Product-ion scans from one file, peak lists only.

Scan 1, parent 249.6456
**Major** 156.9985,95.0860,199.6456,89.0595

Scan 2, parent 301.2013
**Major** 251.2013,145.0860,89.0603

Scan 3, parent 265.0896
**Major** 215.0896,69.0707,157.1016

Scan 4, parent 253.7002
**Major** 105.0700,203.7002,98.2767

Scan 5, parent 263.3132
**Major** 163.0756,117.0701
**Moderate** 213.3132,67.0549

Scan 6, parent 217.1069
**Major** 167.1069,79.0548,105.0702
**Moderate** 113.0598

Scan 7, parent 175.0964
**Major** 91.0547,105.0702,116.9721,67.0550
**Moderate** 125.0964

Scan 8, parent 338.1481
**Major** 74.0607,83.0861,242.2482
**Moderate** 113.0608,288.1481

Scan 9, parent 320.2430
**Major** 88.0762,70.0658
**Moderate** 270.2430

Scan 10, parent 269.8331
**Major** 100.1124,69.0706
**Moderate** 219.8331,79.0549

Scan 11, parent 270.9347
**Major** 137.0963,119.0858
**Moderate** 91.0547,107.0857,220.9347

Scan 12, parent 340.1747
**Major** 56.0502,74.0607,290.1747
**Moderate** 86.0607
